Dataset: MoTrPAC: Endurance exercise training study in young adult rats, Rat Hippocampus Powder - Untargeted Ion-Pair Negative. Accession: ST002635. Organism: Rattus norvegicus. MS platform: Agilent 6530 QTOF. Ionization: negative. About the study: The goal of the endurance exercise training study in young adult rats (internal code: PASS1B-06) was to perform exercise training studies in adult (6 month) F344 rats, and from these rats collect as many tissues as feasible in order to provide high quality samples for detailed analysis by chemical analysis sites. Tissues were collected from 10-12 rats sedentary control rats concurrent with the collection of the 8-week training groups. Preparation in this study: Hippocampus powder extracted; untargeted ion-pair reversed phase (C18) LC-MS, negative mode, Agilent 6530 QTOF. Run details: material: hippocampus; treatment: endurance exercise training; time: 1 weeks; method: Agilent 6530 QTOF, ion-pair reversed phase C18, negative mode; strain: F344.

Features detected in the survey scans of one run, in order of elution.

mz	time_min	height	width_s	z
694.208	2.38	1.5e3	8	-
683.276	2.38	1.4e3	6	-
569.187	2.38	1.4e3	8	-
707.205	2.38	1.2e3	10	-
342.987	2.38	1.1e3	14	-
417.072	2.38	1.1e3	6	-
621.132	2.38	1.0e3	16	-
487.090	2.40	3.6e3	10	-
631.219	2.40	3.4e3	9	1
430.078	2.40	2.7e3	10	-
643.173	2.40	2.4e3	11	-
402.159	2.40	2.3e3	13	-
110.025	2.40	1.7e3	7	-
574.097	2.40	1.6e3	11	-
640.166	2.40	1.6e3	6	-
718.259	2.40	1.6e3	5	-
560.150	2.40	1.5e3	12	-
699.117	2.40	1.5e3	22	-
645.171	2.40	1.4e3	6	-
778.276	2.40	1.4e3	8	-
500.127	2.40	1.4e3	9	-
724.165	2.40	1.3e3	7	-
727.174	2.40	1.2e3	6	-
569.092	2.40	1.2e3	14	-
111.020	2.40	1.2e3	6	-
412.113	2.40	1.1e3	9	-
722.261	2.40	1.1e3	5	-
710.047	2.40	1.0e3	25	-
698.117	2.40	1.0e3	13	-
605.057	2.40	9.0e2	9	-
472.125	2.42	3.1e3	12	-
359.004	2.42	3.1e3	14	-
540.042	2.42	2.9e3	11	-
572.100	2.42	2.4e3	12	-
512.079	2.42	2.2e3	14	-
401.051	2.42	1.9e3	15	-
529.177	2.42	1.6e3	12	-
514.075	2.42	1.4e3	8	-
601.271	2.42	1.4e3	6	-
552.058	2.42	1.4e3	29	-
585.103	2.42	1.2e3	11	-
539.127	2.42	1.0e3	14	-
815.266	2.42	1.0e3	6	-
656.171	2.42	1.0e3	8	-
509.114	2.43	2.6e3	8	-
360.999	2.43	2.2e3	13	-
370.080	2.43	2.1e3	17	-
397.141	2.43	2.1e3	9	-
494.109	2.43	2.0e3	11	-
588.064	2.43	2.0e3	10	-
543.049	2.43	1.9e3	12	1
452.084	2.43	1.8e3	24	-
416.016	2.43	1.6e3	14	-
696.123	2.43	1.4e3	9	-
523.055	2.43	1.4e3	12	-
325.066	2.43	1.3e3	12	-
132.924	2.43	1.2e3	10	-
725.176	2.43	1.2e3	10	-
637.236	2.43	1.0e3	7	-
432.074	2.43	9.9e2	10	-
599.143	2.43	9.4e2	8	-
570.009	2.43	9.3e2	11	-
554.128	2.45	2.6e3	14	-
576.108	2.45	2.3e3	16	-
534.074	2.45	1.9e3	10	-
591.113	2.45	1.4e3	9	-
616.083	2.45	1.3e3	8	-
591.071	2.45	1.2e3	4	-
658.115	2.45	1.1e3	6	-
540.102	2.45	1.0e3	10	-
528.066	2.47	1.2e3	8	-
483.053	2.47	1.0e3	11	-
514.081	2.47	9.6e2	9	-
472.053	2.47	9.0e2	20	-
441.007	2.48	1.9e3	14	-
505.036	2.48	1.6e3	13	-
516.992	2.48	1.5e3	7	-
134.047	2.48	1.1e3	12	-
630.115	2.48	1.0e3	9	-
458.101	2.48	9.2e2	12	-
592.079	2.48	9.2e2	13	-
423.034	2.50	1.6e3	20	-
299.006	2.50	1.0e3	10	-
446.068	2.50	9.3e2	10	-
141.017	2.52	1.5e3	13	-
525.005	2.52	1.1e3	7	-
429.052	2.52	9.6e2	5	-
638.971	2.53	1.8e3	11	-
714.954	2.53	9.7e2	11	-
456.996	2.53	9.4e2	14	-
442.999	2.53	9.4e2	12	-
957.974	2.55	3.5e3	7	-
966.001	2.55	1.7e3	9	-
556.969	2.55	1.6e3	14	-
805.986	2.55	1.6e3	6	-
480.985	2.55	1.6e3	11	-
732.929	2.55	1.2e3	12	-
523.011	2.55	1.1e3	12	-
576.938	2.55	1.0e3	7	-
1062.019	2.57	1.9e3	7	-
1035.940	2.57	1.8e3	8	-
1155.976	2.57	1.8e3	4	-
1122.959	2.57	1.7e3	7	1
538.991	2.57	1.7e3	10	-
463.011	2.57	1.4e3	10	-
474.968	2.57	1.4e3	19	-
558.961	2.57	1.0e3	9	-
640.960	2.57	9.6e2	12	-
456.990	2.57	9.2e2	10	-
574.945	2.58	1.1e3	10	-
511.950	2.58	1.0e3	6	-
656.948	2.60	1.1e3	8	-
476.962	2.60	1.1e3	5	-
614.920	2.65	9.1e2	8	-
216.854	2.67	2.1e3	18	-
480.985	3.08	1.1e3	15	-
529.923	3.08	1.1e3	15	-
498.983	3.08	1.1e3	34	-
505.000	3.10	1.0e3	33	-
456.995	3.13	9.3e2	29	-
538.998	3.17	1.1e3	16	-
234.977	3.17	9.9e2	13	-
638.972	3.18	1.2e3	13	-
374.993	3.20	1.2e3	22	-
656.945	3.22	1.0e3	8	-
580.988	3.23	1.3e3	9	-
574.946	3.23	1.2e3	22	-
674.942	3.23	9.8e2	10	-
516.955	3.25	1.3e3	20	-
159.940	3.25	1.2e3	27	-
622.973	3.25	9.7e2	5	-
598.958	3.27	1.0e3	25	-
716.938	3.30	1.0e3	12	-
616.928	3.30	9.7e2	12	-
658.934	3.32	1.0e3	7	-
576.938	3.33	1.0e3	30	-
118.925	3.37	1.4e3	12	-
429.948	3.37	9.3e2	19	-
102.976	3.38	1.0e3	11	-
134.895	3.45	1.7e3	12	-
955.971	3.48	1.8e3	20	-
425.063	3.53	1.2e3	4	-
440.026	3.55	1.3e3	6	-
463.015	3.55	9.3e2	10	-
535.154	3.56	3.5e3	5	1
267.074	3.56	2.1e3	6	-
436.109	3.60	1.5e3	6	-
467.039	3.60	1.1e3	5	-
353.030	3.61	1.2e3	5	-
366.999	3.65	3.8e3	12	1
337.062	3.65	1.3e3	30	-
693.029	3.65	1.2e3	7	-
213.967	3.65	9.1e2	9	-
133.924	3.66	9.8e2	23	-
243.976	3.68	2.0e3	15	-
346.013	3.68	1.1e3	12	-
100.934	3.70	3.5e3	17	-
216.962	3.70	2.2e3	16	-
247.973	3.70	1.3e3	16	-
332.049	3.73	1.6e3	12	-
349.019	3.73	1.3e3	14	-
617.101	3.73	9.8e2	11	-
101.934	3.73	9.3e2	4	-
181.976	3.75	1.6e3	16	-
293.099	3.75	1.5e3	10	-
1067.050	3.75	1.1e3	14	-
227.961	3.76	4.1e3	18	-
415.128	3.76	1.0e3	11	-
246.973	3.78	4.0e3	21	-
315.081	3.78	2.5e3	19	-
98.025	3.78	1.7e3	12	-
165.960	3.78	1.3e3	12	-
353.028	3.83	1.7e3	17	-
202.984	3.83	1.2e3	4	-
678.064	3.86	1.4e3	28	-
346.010	3.86	1.1e3	15	-
202.982	3.88	1.1e3	10	-
516.047	3.88	9.7e2	27	-
478.099	3.90	1.1e3	20	-
515.045	3.93	1.5e3	24	-
715.010	3.96	1.0e3	15	-
1079.941	3.98	1.5e3	19	-
500.081	3.98	1.1e3	19	-
909.033	3.98	9.8e2	8	-
718.019	4.00	1.3e3	14	-
700.046	4.01	1.5e3	13	1
537.027	4.01	1.1e3	7	-
1108.996	4.03	1.2e3	5	1
906.023	4.05	9.6e2	11	-
722.028	4.05	9.2e2	11	-
429.138	4.06	1.3e3	12	-
1033.987	4.08	1.1e3	26	-
1037.932	4.10	2.2e3	24	-
158.939	4.11	4.0e3	7	-
199.851	4.11	1.4e3	5	-
216.854	4.16	1.1e3	13	-
1040.038	4.23	1.4e3	30	-
472.998	4.23	1.2e3	11	-
458.035	4.23	9.9e2	13	-
320.988	4.25	1.6e3	10	-
